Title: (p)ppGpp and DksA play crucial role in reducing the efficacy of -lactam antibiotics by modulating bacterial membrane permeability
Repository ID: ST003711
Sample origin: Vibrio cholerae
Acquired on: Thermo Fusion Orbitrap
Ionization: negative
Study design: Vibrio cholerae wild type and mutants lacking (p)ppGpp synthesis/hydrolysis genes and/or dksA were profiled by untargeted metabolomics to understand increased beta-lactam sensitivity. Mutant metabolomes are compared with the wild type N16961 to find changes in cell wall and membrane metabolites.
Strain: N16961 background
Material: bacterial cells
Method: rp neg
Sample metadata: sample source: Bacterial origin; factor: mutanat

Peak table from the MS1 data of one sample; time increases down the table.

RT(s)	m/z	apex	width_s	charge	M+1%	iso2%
529	380.999	2.0e4	57	-	-	-
529	353.025	1.8e4	59	-	-	-
529	224.979	1.5e4	9	-	-	-
529	379.931	1.5e4	110	-	-	-
529	269.022	1.4e4	41	-	-	-
529	429.001	1.2e4	44	-	-	-
529	445.032	1.2e4	48	-	-	-
529	284.981	1.0e4	46	-	-	-
529	198.932	9.2e3	18	-	-	-
529	447.919	8.5e3	52	-	-	-
531	354.984	3.4e4	43	-	-	-
531	303.007	3.3e4	62	-	-	-
531	348.993	2.1e4	62	-	-	-
531	232.915	1.6e4	144	-	-	-
531	313.120	1.5e4	16	-	-	-
531	459.884	1.5e4	91	-	-	-
531	298.996	1.4e4	48	-	-	-
531	527.872	1.3e4	84	-	-	-
531	200.998	1.1e4	62	-	-	-
531	369.019	9.8e3	30	-	-	-
533	324.993	2.4e4	48	-	-	-
533	223.097	2.3e4	11	-	-	-
533	301.008	1.3e4	48	-	-	-
533	248.979	1.0e4	44	-	-	-
533	325.029	9.0e3	18	-	-	-
533	446.991	7.6e3	21	-	-	-
535	255.006	2.2e4	43	-	-	-
535	235.000	1.6e4	71	-	-	-
535	397.031	1.5e4	50	-	-	-
535	355.004	1.4e4	34	-	-	-
535	430.929	1.4e4	84	-	-	-
535	545.229	1.2e4	39	-	-	-
535	113.926	1.0e4	46	-	-	-
535	340.900	9.9e3	121	-	-	-
535	384.862	9.8e3	69	-	-	-
536	433.012	3.6e4	48	-	-	-
536	335.014	3.2e4	64	-	-	-
536	415.021	2.8e4	46	-	-	-
536	322.977	2.5e4	30	-	-	-
536	250.995	2.4e4	59	-	-	-
